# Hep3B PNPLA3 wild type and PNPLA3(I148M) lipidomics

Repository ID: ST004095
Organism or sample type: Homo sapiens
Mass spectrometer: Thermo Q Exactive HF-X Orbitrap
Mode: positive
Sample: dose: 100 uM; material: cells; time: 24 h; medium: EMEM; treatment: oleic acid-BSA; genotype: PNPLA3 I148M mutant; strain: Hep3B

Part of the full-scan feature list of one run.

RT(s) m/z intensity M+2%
1166 930.005 2.5e6 -
1166 992.826 2.0e6 -
1166 912.769 1.7e6 -
1166 230.188 1.7e6 -
1166 1803.449 1.2e6 -
1166 230.439 1.0e6 -
1166 887.974 1.0e6 -
1166 1779.439 8.5e5 -
1167 1823.506 6.6e6 85
1167 621.488 4.0e6 -
1167 928.989 3.9e6 -
1167 649.519 3.8e6 -
1167 962.815 3.3e6 -
1167 904.747 2.6e6 -
1167 913.648 2.5e6 -
1167 921.686 2.5e6 -
1167 230.195 1.7e6 -
1167 1032.893 1.2e6 -
1167 1828.462 1.2e6 -
1167 701.654 1.1e6 -
1167 230.445 9.8e5 -
1167 1710.460 9.2e5 -
1167 920.243 8.6e5 -
1167 214.466 2.6e6 -
1167 835.747 1.6e6 -
1167 561.487 9.4e5 -
1167 275.277 6.1e5 -
1168 796.738 5.9e6 -
1168 822.755 4.5e6 -
1168 1849.524 1.7e6 -
1168 1736.478 9.2e5 -
1168 955.357 6.7e5 -
1169 1022.816 6.5e6 -
1169 967.714 5.7e6 19
1169 958.784 3.1e6 -
1169 730.661 1.4e6 -
1169 1549.388 1.1e6 -
1169 1485.052 9.9e5 -
1169 987.811 5.6e5 -
1170 1565.411 2.6e6 59
1170 1002.809 2.5e6 -
1170 369.351 2.0e6 -
1170 988.829 1.2e6 -
1170 1876.542 9.6e5 -
1170 504.040 7.7e5 -
1170 726.691 6.8e5 -
1170 236.692 6.1e5 -
1171 856.739 4.2e6 -
1171 888.764 2.3e6 -
1171 913.725 1.0e6 -
1171 217.104 8.1e5 -
1171 533.456 7.2e5 -
1171 931.916 7.1e5 -
1171 909.826 6.9e5 -
1172 834.745 6.8e6 -
1172 1421.019 4.6e6 41
1172 837.693 2.6e6 -
1172 968.917 2.4e6 -
1172 951.885 1.6e6 -
1172 863.710 1.3e6 -
1172 1451.990 1.2e6 -
1172 419.315 1.2e6 -
1172 468.389 8.2e5 -
1173 977.755 3.1e6 -
1173 383.330 2.5e6 -
1173 1010.818 1.4e6 -
1173 993.729 1.2e6 -
1173 680.480 9.6e5 -
1173 1028.830 8.6e5 -
1173 1403.998 7.3e5 -
1173 512.300 6.4e5 -
1173 370.355 5.9e5 -
1173 585.475 5.5e5 -
1174 1430.009 3.3e6 51
1174 984.802 2.6e6 -
1174 1455.010 1.1e6 -
1174 1026.833 9.4e5 -
1175 891.684 7.2e6 24
1175 926.781 5.7e6 25
1175 683.608 4.5e6 -
1175 969.834 1.5e6 -
1175 864.761 9.6e5 -
1175 996.855 7.3e5 -
1175 1267.160 1.1e6 -
1175 1251.140 1.0e6 -
1175 246.242 6.1e5 -
1176 1723.474 3.5e6 -
1176 571.473 3.4e6 -
1176 878.315 1.9e6 -
1176 863.290 1.8e6 -
1176 1780.462 1.4e6 -
1176 1697.456 1.0e6 -
1176 217.685 1.0e6 -
1176 452.394 9.1e5 -
1176 637.624 8.8e5 -
1176 945.718 8.8e5 -
1177 917.698 7.2e6 24
1177 952.796 6.0e6 18
1177 1775.507 5.6e6 87
1177 1749.492 5.3e6 -
1177 1456.025 4.0e6 -
1177 625.519 3.0e6 -
1177 597.487 3.0e6 -
1177 888.975 2.8e6 -
1177 938.815 2.1e6 -
1177 889.961 1.8e6 -
1177 905.689 1.7e6 -
1177 628.499 1.3e6 -
1177 1852.540 1.3e6 -
1177 224.445 9.8e5 -
1177 1782.468 9.2e5 -
1177 217.690 9.0e5 -
1177 224.439 8.7e5 -
1178 879.743 2.9e6 -
1178 1801.523 2.8e6 67
1178 718.646 2.7e6 -
1178 904.673 2.4e6 -
1178 958.785 2.3e6 -
1178 651.534 1.6e6 -
1178 438.378 1.2e6 -
1178 663.639 1.1e6 -
1178 854.731 1.1e6 -
1178 224.188 1.1e6 -
1178 964.909 1.0e6 -
1179 944.718 1.9e6 -
1180 1699.475 6.8e6 -
1180 1673.459 4.4e6 -
1180 1648.450 1.9e6 -
1180 906.762 1.1e6 -
1181 841.667 5.0e6 -
1181 1738.495 1.7e6 -
1181 1712.480 1.6e6 -
1181 1730.441 1.5e6 -
1182 876.764 6.7e6 21
1182 1571.412 6.1e6 70
1182 815.652 2.1e6 -
1182 868.796 1.4e6 -
1182 205.186 1.4e6 -
1182 1654.412 4.3e6 74
1182 827.656 3.8e6 -
1182 854.005 3.7e6 -
1182 813.907 3.6e6 -
1182 839.594 3.5e6 -
1182 1602.382 2.3e6 96
1182 851.753 2.2e6 -
1182 520.508 2.2e6 -
1182 384.325 1.3e6 -
1182 205.437 1.1e6 -
1183 1628.397 4.2e6 50
1183 205.181 1.6e6 -
1183 863.787 1.4e6 -
1184 1499.064 1.6e6 -
1184 211.690 1.5e6 -
1184 773.663 1.3e6 -
1184 847.204 1.2e6 -
1184 496.421 1.2e6 -
1185 867.684 7.2e6 22
1185 996.801 6.8e6 -
1185 665.655 4.7e6 -
1185 960.801 4.6e6 -
1185 888.799 3.9e6 -
1185 1680.429 3.4e6 69
1185 1757.465 3.0e6 -
1185 211.684 1.9e6 -
1185 968.882 1.8e6 -
1185 211.936 1.4e6 -
1185 211.941 1.4e6 -
1185 701.583 1.3e6 -
1185 663.639 1.1e6 -
1186 623.503 4.0e6 -
1186 1827.538 3.3e6 -
1186 1802.524 3.3e6 -
1186 978.812 2.9e6 -
1186 846.305 1.4e6 -
1186 246.101 9.4e5 -
1187 1777.521 6.5e6 -
1187 701.654 1.4e6 -
1187 964.910 1.1e6 -
1188 901.726 5.7e6 -
1188 943.713 3.2e6 -
1188 829.726 3.2e6 -
1188 1776.508 2.2e6 -
1188 1461.053 2.0e6 -
1188 540.446 1.3e6 -
1189 879.733 4.3e6 -
1189 597.487 2.4e6 -
1189 914.818 1.6e6 -
1189 1732.461 1.5e6 -
1189 856.745 1.5e6 -
1189 218.189 1.5e6 -
1189 339.289 1.1e6 -
1190 1250.136 3.1e6 -
1190 1267.160 2.8e6 -
1190 1706.444 2.3e6 -
1190 680.480 1.0e6 -
1190 578.522 4.5e6 -
1190 282.279 1.4e6 -
1191 946.841 3.3e6 -
1191 1664.478 1.6e6 -
1191 1499.068 1.2e6 -
1192 893.699 4.4e6 37
1192 865.285 2.2e6 -
1192 855.743 1.9e6 -
1192 915.739 1.9e6 -
1192 482.405 1.9e6 -
1192 880.353 1.8e6 -
1192 966.814 1.6e6 -
1192 724.604 1.4e6 -
1192 759.672 1.3e6 -
1193 928.795 5.6e6 19
1193 986.817 2.3e6 -
1193 1714.495 1.9e6 -
1193 1730.516 1.6e6 -
1194 1754.520 5.9e6 -
1194 919.713 4.7e6 -
1194 939.809 3.5e6 -
1194 627.534 2.8e6 -
1194 955.814 2.3e6 -
1194 881.758 2.2e6 -
1194 920.824 2.0e6 -
1194 701.582 1.2e6 -
1195 599.503 5.8e6 -
1195 1449.051 3.7e6 -
1195 1781.543 3.1e6 -
1195 1478.079 2.8e6 -
1195 985.880 2.6e6 -
1195 838.785 2.5e6 -
1196 1004.826 6.6e6 31
1196 991.850 3.3e6 -
1196 963.906 1.7e6 -
1197 214.466 4.5e6 -
1197 989.829 2.6e6 -
1197 1885.531 2.3e6 -
1197 237.446 1.9e6 -
1198 931.774 7.1e6 -
1198 940.306 3.6e6 -
1198 957.411 3.4e6 -
1198 990.842 3.1e6 -
1198 237.195 3.1e6 -
1198 1459.045 2.7e6 -
1198 237.203 2.6e6 -
1198 949.332 2.6e6 -
1198 683.657 1.9e6 -
1198 302.791 1.9e6 -
1199 1791.539 5.1e6 72
1199 905.757 5.1e6 -
1199 563.503 4.5e6 -
1199 914.639 2.7e6 -
1199 699.603 2.7e6 -
1199 684.611 2.7e6 -
1199 230.692 1.8e6 -
1199 230.698 1.6e6 -
1199 1739.505 6.1e6 103
1199 561.487 5.8e6 -
1199 1777.522 5.6e6 -
1199 978.812 5.4e6 -
1199 623.503 5.0e6 -
1199 943.713 4.1e6 -
1199 535.472 3.8e6 -
1199 964.826 3.5e6 -
1199 589.518 3.4e6 -
1199 1450.056 3.2e6 -
1199 687.630 2.7e6 -
1199 702.650 2.5e6 -
1199 1713.491 2.5e6 -
1199 1458.040 1.9e6 -
1199 658.595 1.7e6 -
1199 1677.489 1.6e6 -
1199 1651.475 1.6e6 -
1200 1689.491 2.8e6 73
1200 509.456 1.4e6 -
1201 551.503 5.9e6 -
1201 901.726 5.6e6 -
1201 879.738 2.3e6 -
1201 537.487 2.1e6 -
1201 1728.509 2.0e6 -
1201 813.693 2.0e6 -
1201 917.799 1.6e6 -
1201 918.702 1.4e6 -
1202 962.816 7.1e6 -
1202 839.709 3.6e6 -
1202 601.518 2.4e6 -
1202 890.782 1.9e6 -
1202 1704.510 1.8e6 -
1202 1501.082 1.4e6 -
1202 1818.557 1.4e6 -
1202 627.532 1.3e6 -
1202 644.494 1.3e6 -
1202 760.582 1.1e6 -
1203 865.725 6.0e6 -
1203 851.709 2.8e6 -
1203 919.714 2.7e6 -
1203 979.771 2.1e6 -
1203 587.503 2.0e6 -
1203 384.325 1.1e6 -
1204 891.740 2.9e6 -
1204 1473.053 2.0e6 -
1204 881.701 1.2e6 -
1205 971.745 2.8e6 -
1205 723.601 2.7e6 -
1205 1794.555 2.5e6 -
1205 964.908 1.6e6 -
1205 1770.549 1.6e6 -
1205 664.457 1.1e6 -
1206 945.729 6.6e6 38
1206 1006.841 3.3e6 -
1206 988.831 2.2e6 -
1207 965.829 3.4e6 -
1207 700.606 2.0e6 -
1207 1863.547 1.8e6 -
1208 966.842 4.2e6 -
1208 1768.540 4.2e6 -
1208 231.202 2.6e6 -
1208 917.624 2.4e6 -
1208 203.615 2.1e6 -
1208 1819.564 1.8e6 -
1208 933.790 3.7e6 -
1208 1836.532 3.5e6 105
1208 231.196 3.0e6 -
1208 231.453 1.9e6 -
1208 237.706 1.6e6 -
1209 599.502 5.8e6 -
1209 1883.596 4.9e6 72
1209 881.751 4.7e6 -
1209 916.633 3.3e6 -
1209 933.077 3.2e6 -
1209 1811.514 3.0e6 -
1209 934.093 2.1e6 -
1209 231.447 1.9e6 -
1209 224.698 1.8e6 -
1209 237.700 1.8e6 -
1209 224.692 1.7e6 -
1209 940.826 1.7e6 -
1210 651.534 5.1e6 -
1212 1704.511 4.4e6 -
1213 212.194 2.8e6 -
1213 212.439 2.0e6 -
1214 214.463 6.0e6 -
1214 904.795 3.9e6 -
1215 857.759 7.5e6 -
1215 856.048 5.7e6 -
1215 841.584 5.5e6 -
1215 218.692 4.1e6 -
1215 218.698 3.9e6 -
1215 218.949 3.2e6 -
1215 1710.471 3.0e6 -
1215 212.188 2.9e6 -
1215 916.830 2.9e6 -
1215 218.943 2.8e6 -
1217 910.785 5.6e6 -
1217 827.710 2.5e6 -
1218 896.719 2.5e6 -
1218 302.793 1.7e6 -
1218 214.466 5.8e6 -
1218 1834.588 5.6e6 -
1218 1787.583 2.9e6 -
1218 225.196 2.7e6 -
1218 702.651 2.6e6 -
1219 1807.572 6.1e6 -
1219 908.763 3.7e6 -
1219 1763.512 3.0e6 -
1219 225.202 2.3e6 -
1219 1788.526 1.9e6 -
1220 887.790 6.5e6 -
1220 930.811 5.8e6 -
1220 1737.499 5.5e6 -
1220 895.714 4.8e6 -
1220 905.805 1.8e6 -
1222 1693.521 2.7e6 105
1222 1762.508 2.4e6 -
1223 684.612 2.2e6 -
1223 231.706 2.1e6 -
1223 666.658 2.0e6 -
1223 725.689 1.4e6 -
1223 759.673 1.1e6 -
1224 1026.846 7.4e6 -
1224 982.841 7.1e6 -
1224 947.744 6.7e6 -
1224 909.786 5.6e6 -
1224 231.699 2.2e6 -
1224 746.660 2.2e6 -
1225 682.653 7.5e6 -
1225 956.826 5.3e6 -
1225 921.730 3.9e6 -
1225 1789.527 3.5e6 -
1225 907.762 3.3e6 -
1225 834.755 2.2e6 -
1225 700.606 2.0e6 -
1225 719.648 2.0e6 -
1225 302.788 1.6e6 -
1226 883.775 5.2e6 -
1226 990.849 2.9e6 -
1226 935.116 1.8e6 -
1227 984.878 6.7e6 -
1227 1719.538 6.2e6 71
1227 683.608 3.7e6 -
1227 556.441 1.3e6 -
1227 909.729 4.6e6 -
1227 944.826 4.3e6 -
1227 981.788 3.7e6 -
